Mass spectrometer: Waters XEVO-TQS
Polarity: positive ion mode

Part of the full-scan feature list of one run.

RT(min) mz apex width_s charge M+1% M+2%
0.47 540.814 8.9e6 44 - - -
0.47 628.123 8.8e6 22 - - -
0.58 554.960 8.4e6 22 - - -
0.58 540.942 7.9e6 22 - - -
0.63 562.001 1.0e7 32 - - -
0.69 798.511 9.0e6 13 - - -
0.69 687.075 8.2e6 44 - - -
0.69 518.026 8.1e6 32 - - -
0.69 562.578 8.1e6 47 - - -
0.69 711.334 8.0e6 22 - - -
0.74 496.582 9.1e6 32 - - -
0.74 325.857 8.1e6 25 - - -
0.79 606.488 9.8e6 51 - - -
0.84 628.123 8.5e6 25 - - -
0.95 598.935 8.6e6 38 - - -
0.95 555.216 8.6e6 70 - - -
0.95 518.538 8.3e6 32 - - -
1.00 496.454 9.5e6 95 - - -
1.00 578.708 8.7e6 28 - - -
1.00 598.999 7.6e6 38 - - -
1.05 496.518 8.6e6 38 - - -
1.05 488.197 8.6e6 41 - - -
1.05 555.152 7.9e6 28 - - -
1.11 473.922 9.9e6 32 - - -
1.16 445.693 9.0e6 28 - - -
1.21 711.206 1.0e7 57 - - -
1.21 666.656 9.6e6 130 - - -
1.27 430.137 7.9e6 25 - - -
1.27 599.255 7.7e6 41 - - -
1.32 540.622 1.2e7 114 - - -
1.32 539.918 9.5e6 101 - - -
1.32 570.195 9.1e6 54 - - -
1.32 570.131 7.9e6 32 - - -
1.37 430.393 8.3e6 54 - - -
1.48 562.065 1.0e7 54 - - -
1.48 496.134 9.1e6 60 - - -
1.48 539.854 9.0e6 51 - - -
1.48 516.746 7.9e6 19 - - -
1.48 578.708 7.8e6 35 - - -
1.53 562.578 1.2e7 47 - - -
1.53 496.262 1.1e7 177 - - -
1.53 540.686 8.9e6 63 - - -
1.58 709.477 1.1e7 60 - - -
1.58 570.387 9.3e6 114 - - -
1.58 487.941 9.2e6 85 - - -
1.58 752.362 8.9e6 120 - - -
1.63 628.699 1.0e7 101 - - -
1.63 496.070 1.0e7 41 - - -
1.63 628.571 9.5e6 136 - - -
1.63 460.608 9.2e6 76 - - -
1.63 754.538 8.6e6 98 - - -
1.63 518.538 8.5e6 32 - - -
1.63 555.088 8.0e6 41 - - -
1.74 518.218 1.1e7 408 - - -
1.74 496.326 1.1e7 98 - - -
1.79 628.251 1.0e7 221 - - -
1.79 606.616 9.9e6 44 - - -
1.79 528.140 9.5e6 101 - - -
1.79 539.790 8.9e6 32 - - -
1.79 540.750 7.6e6 117 - - -
1.85 711.206 9.9e6 380 - - -
1.85 583.957 8.9e6 101 - - -
1.85 686.883 8.0e6 32 - - -
1.90 518.602 1.0e7 35 - - -
1.90 402.676 7.7e6 70 - - -
1.95 540.046 9.8e6 133 - - -
2.00 628.635 1.2e7 79 - - -
2.00 539.982 1.1e7 278 - - -
2.00 599.063 8.7e6 16 - - -
2.00 583.829 8.3e6 35 - - -
2.00 570.259 7.9e6 25 - - -
2.00 570.195 7.6e6 28 - - -
2.06 599.127 8.1e6 38 - - -
2.11 606.424 9.7e6 503 - - -
2.11 240.586 7.7e6 35 - - -
2.16 606.104 8.7e6 32 - - -
2.16 118.113 8.0e6 28 - - -
2.16 665.632 7.4e6 54 - - -
2.21 606.488 9.8e6 38 - - -
2.21 578.708 7.8e6 54 - - -
2.27 518.538 9.4e6 28 - - -
2.27 528.652 8.0e6 41 - - -
2.27 540.942 7.8e6 41 - - -
2.32 540.686 9.6e6 28 - - -
2.32 711.142 8.2e6 16 - - -
2.32 598.935 7.6e6 32 - - -
2.32 540.878 7.5e6 32 - - -
2.37 628.187 9.0e6 171 - - -
2.37 528.140 8.3e6 16 - - -
2.43 562.578 9.0e6 22 - - -
2.43 555.152 8.4e6 16 - - -
2.43 628.763 8.3e6 38 - - -
2.43 539.854 7.9e6 25 - - -
2.43 430.265 7.7e6 44 - - -
2.53 518.282 1.0e7 244 - - -
2.53 562.001 8.8e6 25 - - -
2.53 599.063 7.7e6 28 - - -
2.53 687.011 6.9e6 22 - - -
2.64 496.518 8.3e6 22 - - -
2.69 577.620 8.6e6 35 - - -
